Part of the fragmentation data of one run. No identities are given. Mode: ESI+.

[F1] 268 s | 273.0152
208.996 3
211.005 6
214.975 5
223.011 9
225.013 5
226.020 4
240.968 4
242.971 45
243.974 5
244.967 5
257.995 24
258.997 4
271.113 4
273.018 100

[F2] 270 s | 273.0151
208.041 6
211.010 7
214.975 6
215.961 4
216.968 3
223.011 9
225.016 5
226.022 4
242.971 48
243.974 6
244.969 5
257.995 26
258.997 4
273.018 100

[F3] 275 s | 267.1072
130.065 8
134.047 3
181.076 4
182.049 10
267.110 100

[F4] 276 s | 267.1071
130.065 10
134.045 9
165.023 3
181.076 4
182.049 26
183.050 4
248.097 3
267.110 100

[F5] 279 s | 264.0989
91.053 4
134.045 23
136.061 10
165.022 12
181.075 5
182.049 100
183.051 4
199.064 4
217.076 6
245.129 3
248.096 7
262.097 15
262.165 6
264.102 27

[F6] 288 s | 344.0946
106.998 19
139.084 53
140.143 72
229.153 24
342.240 23
344.098 100

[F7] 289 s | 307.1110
78.967 6
106.997 18
113.059 4
118.031 9
130.031 8
142.086 17
145.042 8
157.042 29
157.109 6
173.037 6
178.036 3
184.096 3
205.046 5
307.114 100

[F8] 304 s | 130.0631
77.038 19
103.054 27
128.047 4
130.064 100

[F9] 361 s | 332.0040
180.047 44
198.004 38
210.004 28
211.012 26
224.990 19
239.006 18
243.992 55
252.014 24
252.969 20
270.979 52
286.002 99
313.997 100
314.999 17
332.008 50

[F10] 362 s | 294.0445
232.028 6
246.044 100
247.047 12
248.042 5
279.024 8
294.048 80

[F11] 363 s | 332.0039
180.047 40
198.004 29
210.004 26
211.011 23
238.000 14
239.007 14
242.984 16
243.992 61
252.015 21
252.968 15
270.979 47
286.003 100
313.997 89
332.008 51

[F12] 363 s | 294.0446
232.029 6
246.044 100
247.048 12
279.025 7
294.048 76

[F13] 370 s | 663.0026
130.064 4
243.991 11
261.160 5
284.006 5
285.011 4
286.002 74
287.004 13
287.998 8
313.997 37
315.000 6
315.993 5
332.008 100
333.010 12
334.004 9

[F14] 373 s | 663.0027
130.064 4
243.991 9
271.986 3
284.005 7
286.002 72
287.004 11
287.995 11
313.996 31
314.999 7
332.008 100
333.011 15
334.004 12

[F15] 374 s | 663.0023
130.065 5
243.991 9
271.984 3
284.001 4
285.010 4
286.002 76
287.004 9
287.999 8
313.997 34
332.007 100
333.010 17
334.002 12

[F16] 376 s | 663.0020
130.064 4
243.992 9
271.986 3
284.004 4
286.002 75
287.005 10
287.999 9
313.997 38
315.992 4
332.007 100
333.011 15
334.004 9
334.155 3

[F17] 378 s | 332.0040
180.047 16
196.996 17
198.003 15
210.004 24
211.011 16
228.968 24
237.999 13
239.006 19
242.983 19
243.992 66
270.979 25
286.002 100
313.997 35
332.007 48

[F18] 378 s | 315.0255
181.000 4
182.082 4
208.996 3
211.012 4
223.011 6
240.967 30
242.962 3
243.993 3
255.991 100
256.995 12
257.988 8
271.987 4
286.003 5
315.029 40

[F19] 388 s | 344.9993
207.988 11
210.004 15
220.996 15
238.953 25
240.968 16
253.976 54
254.979 9
255.990 11
283.974 16
298.998 100
300.001 17
300.994 9
327.977 17
345.003 62

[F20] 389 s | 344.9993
207.987 11
210.004 15
220.996 11
238.952 28
240.968 15
253.976 59
254.978 8
255.990 14
283.974 15
298.998 100
300.000 15
300.996 9
327.977 19
345.003 60

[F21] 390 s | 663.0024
130.065 4
237.999 2
243.992 9
285.012 2
286.002 95
287.005 12
287.999 9
313.997 11
314.998 2
315.994 2
332.008 100
333.011 14
334.004 11
334.155 3

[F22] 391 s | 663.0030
130.064 5
229.155 4
243.991 10
273.134 9
286.002 100
287.006 12
287.997 11
313.997 16
319.141 11
332.008 99
333.011 16
334.003 11

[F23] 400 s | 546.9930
70.065 3
184.996 5
198.003 4
229.155 10
231.992 32
274.003 100
275.005 12
275.998 9

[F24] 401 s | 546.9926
70.065 4
198.003 4
227.005 3
229.154 14
230.157 4
230.985 3
231.992 25
274.002 100
275.006 12
276.000 8

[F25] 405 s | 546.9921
184.997 4
198.005 4
216.969 2
227.006 3
229.155 3
230.984 3
231.992 32
232.995 3
233.988 3
246.008 2
274.003 100
275.005 11
275.999 9

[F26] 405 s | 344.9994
181.076 9
207.988 19
222.005 13
238.953 63
239.955 10
253.976 52
281.972 31
283.972 9
298.998 100
299.990 36
300.992 10
326.994 19
327.979 27
345.004 61

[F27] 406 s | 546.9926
168.048 2
184.996 4
198.005 4
216.969 2
227.007 3
229.154 2
230.984 3
231.992 31
232.995 3
233.988 3
246.008 2
274.003 100
275.006 12
275.999 10

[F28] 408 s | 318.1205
108.056 6
163.062 5
237.999 7
239.005 5
271.988 16
277.131 4
300.114 100
301.117 18
318.125 75

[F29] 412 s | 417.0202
220.996 8
224.019 10
235.012 24
252.968 28
261.998 18
263.005 9
267.992 92
268.996 16
270.007 9
295.987 44
313.998 13
371.019 33
399.014 9
417.024 100

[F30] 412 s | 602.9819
255.992 80
256.995 10
257.988 8
283.987 4
301.997 100
303.000 12
303.994 10
304.991 2

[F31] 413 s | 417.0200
220.996 8
224.021 9
235.012 29
252.969 34
261.999 19
263.006 12
267.992 100
268.995 15
270.004 11
295.987 49
313.997 13
371.019 30
399.015 8
417.025 90

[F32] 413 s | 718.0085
255.992 68
256.994 6
257.987 6
295.987 42
296.991 6
297.982 6
301.998 98
303.000 12
303.993 9
313.998 13
371.020 32
417.025 100
418.028 19
419.022 12

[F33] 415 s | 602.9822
240.968 1
255.112 1
255.992 85
256.994 10
257.988 8
283.987 4
301.997 100
303.000 14
303.994 10
304.992 3

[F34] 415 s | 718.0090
229.156 7
255.992 63
256.993 6
257.987 9
295.987 33
301.998 100
303.001 12
303.992 8
313.997 9
371.020 25
372.020 6
417.026 90
418.028 15
419.024 11

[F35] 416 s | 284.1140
130.064 3
153.995 3
167.060 4
172.006 3
196.996 4
207.990 4
208.996 6
222.003 4
226.953 5
239.085 5
240.968 6
255.992 16
269.971 8
284.118 100

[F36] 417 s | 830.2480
227.119 24
229.154 20
255.113 100
255.992 9
256.116 16
283.108 44
283.986 3
284.110 6
301.997 16
304.991 5
380.163 11
493.244 4
511.256 41
512.259 10

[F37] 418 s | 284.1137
130.064 9
153.996 8
196.999 6
207.988 8
208.996 20
222.004 15
225.946 5
226.952 13
239.084 7
240.968 5
241.976 5
255.992 32
269.971 14
284.118 100

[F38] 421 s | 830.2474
227.118 23
229.155 19
255.113 100
255.992 10
256.116 15
283.108 45
283.988 4
284.111 7
301.998 18
304.990 5
380.161 11
493.244 5
511.255 42
512.257 14

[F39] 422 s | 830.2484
227.117 25
229.154 20
255.113 100
255.991 13
256.116 15
283.107 47
283.987 4
284.110 8
301.997 20
304.990 4
380.160 10
493.244 4
511.255 46
512.258 12

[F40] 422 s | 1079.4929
251.137 5
255.113 2
283.108 2
420.153 1
438.163 4
533.237 11
534.240 3
551.248 100
552.252 26
553.255 5
1079.506 35

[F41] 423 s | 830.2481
227.117 21
228.120 3
229.154 22
255.112 100
255.991 13
256.115 15
283.107 46
283.987 5
284.111 8
301.997 17
380.161 11
493.244 3
511.254 43
512.258 11

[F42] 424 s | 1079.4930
229.153 1
251.137 5
255.111 3
283.108 2
323.097 1
420.153 2
438.165 3
533.237 11
534.238 3
551.247 100
552.250 30
553.252 6
1079.503 38

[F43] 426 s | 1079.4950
251.137 4
255.113 1
283.106 1
420.153 2
438.163 3
533.238 13
534.239 3
551.247 100
552.250 28
553.256 6
1079.503 32

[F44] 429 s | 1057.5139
227.117 11
229.154 28
230.157 3
255.112 100
256.115 15
283.107 69
284.110 11
380.159 18
381.163 4
493.244 2
511.253 58
512.257 17
513.259 3
529.264 5

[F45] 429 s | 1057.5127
227.117 11
229.154 28
230.157 3
255.112 100
256.115 16
283.107 71
284.110 12
380.160 20
381.164 5
493.244 3
511.254 63
512.256 19
513.260 3
529.265 5

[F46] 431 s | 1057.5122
227.118 11
229.154 27
230.157 3
255.112 100
256.116 16
283.107 71
284.111 12
380.161 20
381.164 4
493.244 3
511.254 62
512.258 18
513.262 3
529.264 5

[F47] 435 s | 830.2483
227.118 23
229.155 21
230.159 3
255.113 100
255.993 15
256.117 16
283.109 43
283.987 5
284.112 5
301.998 15
380.161 13
493.245 4
511.257 38
512.259 13

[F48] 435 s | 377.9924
210.004 10
222.006 10
235.984 8
237.999 10
240.969 9
255.992 51
256.995 7
257.042 11
268.965 8
283.990 18
311.982 10
329.993 100
330.996 16
331.989 11

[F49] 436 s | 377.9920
210.004 11
222.005 9
235.984 9
237.999 9
240.969 12
255.992 52
256.995 7
257.041 17
268.962 8
283.987 19
311.982 12
329.993 100
330.995 16
331.990 14

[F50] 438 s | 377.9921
210.003 11
222.004 6
235.983 7
237.997 6
240.968 7
255.992 43
256.995 7
257.041 16
268.963 7
283.987 17
311.981 11
329.992 100
330.995 11
331.990 8

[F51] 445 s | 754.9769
255.992 3
283.988 3
301.996 2
311.981 10
312.985 2
329.992 100
330.994 12
331.989 11
377.995 3

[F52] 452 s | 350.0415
97.075 5
120.080 15
166.085 9
255.045 7
270.069 35
271.071 6
287.017 8
288.024 14
302.038 12
303.046 9
319.997 37
321.000 6
335.019 4
350.044 100

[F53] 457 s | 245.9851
100.076 19
164.016 8
181.974 6
194.981 14
195.989 27
196.995 13
213.945 52
214.948 8
215.941 11
228.969 33
229.971 6
230.965 9
243.992 100
245.989 23

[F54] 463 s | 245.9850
100.075 15
152.016 3
166.985 8
167.992 7
194.980 13
195.987 76
196.991 15
197.983 10
213.944 6
228.967 25
229.969 4
230.963 5
243.991 100
245.987 22

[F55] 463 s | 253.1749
86.095 5
94.028 10
112.038 6
122.023 6
139.049 5
181.075 4
207.112 34
253.176 100

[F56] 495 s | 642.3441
70.065 7
183.148 8
227.116 42
228.120 7
255.113 100
256.115 16
283.107 62
284.109 11
380.159 22
381.164 7
493.244 25
494.244 6
624.338 8
625.342 6

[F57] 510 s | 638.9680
230.982 2
262.956 9
263.957 1
264.953 1
272.994 2
276.971 2
277.979 38
278.982 4
279.975 5
291.995 1
304.967 2
319.990 100
320.993 15
321.987 14

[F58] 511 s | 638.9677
230.984 1
262.955 9
264.952 1
272.995 3
276.972 2
277.979 39
278.982 5
279.975 6
304.965 1
319.990 100
320.993 14
321.986 12

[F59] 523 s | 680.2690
70.065 16
183.149 2
208.008 2
229.154 100
230.157 12
277.064 38
278.068 8
305.059 7
425.161 3
680.273 6

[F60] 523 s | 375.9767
91.053 12
167.059 17
185.070 14
210.003 10
243.991 14
249.998 14
267.955 12
281.971 16
282.979 21
283.986 10
296.994 8
329.975 11
332.024 17
375.979 100

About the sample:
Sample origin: Burkholderia
Instrument: impact
Genotype: wild type
Strain: Burkholderia cenocepacia J2315
Time: 48 h
Extract: ethyl acetate
Medium: LB
Data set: Burkholderia trimethoprim LB
Tags: Burkholderia, Trimethoprim
